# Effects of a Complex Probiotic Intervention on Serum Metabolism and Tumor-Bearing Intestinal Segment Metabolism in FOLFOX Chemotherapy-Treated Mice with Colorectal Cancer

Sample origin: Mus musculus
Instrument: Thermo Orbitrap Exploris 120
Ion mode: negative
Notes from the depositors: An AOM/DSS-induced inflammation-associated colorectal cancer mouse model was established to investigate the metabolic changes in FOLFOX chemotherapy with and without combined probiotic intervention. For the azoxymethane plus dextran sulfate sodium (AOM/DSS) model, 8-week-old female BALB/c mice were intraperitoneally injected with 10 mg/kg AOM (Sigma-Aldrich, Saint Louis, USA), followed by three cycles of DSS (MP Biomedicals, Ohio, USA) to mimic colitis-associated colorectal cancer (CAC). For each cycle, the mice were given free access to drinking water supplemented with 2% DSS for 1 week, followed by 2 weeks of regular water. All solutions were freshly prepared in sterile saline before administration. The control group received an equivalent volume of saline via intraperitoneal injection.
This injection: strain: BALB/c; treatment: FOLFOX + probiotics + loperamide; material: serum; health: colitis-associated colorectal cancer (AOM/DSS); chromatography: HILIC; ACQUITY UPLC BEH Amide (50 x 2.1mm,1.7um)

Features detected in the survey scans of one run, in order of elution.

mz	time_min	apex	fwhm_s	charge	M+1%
522.354	1.81	3.5e5	3	-	-
565.361	1.81	3.3e5	5	-	-
576.284	1.81	2.9e5	3	-	-
149.045	1.81	2.6e5	10	-	-
636.258	1.81	2.5e5	5	-	-
684.347	1.81	2.2e5	3	-	-
145.014	1.81	2.0e5	7	-	-
1079.670	1.82	1.6e6	4	1	75
664.378	1.82	1.6e6	4	-	-
626.398	1.82	1.3e6	5	1	35
433.234	1.82	9.4e5	4	1	24
506.324	1.82	8.3e5	5	1	34
680.353	1.82	7.3e5	4	1	38
616.289	1.82	6.6e5	4	-	-
612.385	1.82	6.3e5	10	-	-
201.025	1.82	6.0e5	14	-	-
1108.706	1.82	6.0e5	3	-	-
664.452	1.82	5.8e5	5	-	-
131.071	1.82	5.4e5	4	-	-
1125.713	1.82	4.7e5	3	-	-
610.371	1.82	4.5e5	6	-	-
259.012	1.82	4.3e5	4	-	-
618.288	1.82	3.7e5	3	-	-
640.413	1.82	3.4e5	5	-	-
656.307	1.82	3.0e5	3	-	-
262.092	1.82	3.0e5	12	-	-
192.050	1.82	2.5e5	5	-	-
634.261	1.82	2.5e5	3	-	-
277.216	1.82	2.4e5	10	-	-
705.515	1.82	2.1e5	3	-	-
121.029	1.82	2.0e5	13	-	-
985.657	1.82	1.9e5	3	-	-
865.645	1.82	1.8e5	5	-	-
1101.711	1.83	2.2e6	3	1	50
1077.653	1.83	1.4e6	3	1	67
1103.723	1.83	1.3e6	3	1	36
640.333	1.83	7.1e5	5	1	24
156.990	1.83	6.5e5	12	-	-
244.082	1.83	5.0e5	15	-	-
514.304	1.83	5.0e5	3	-	-
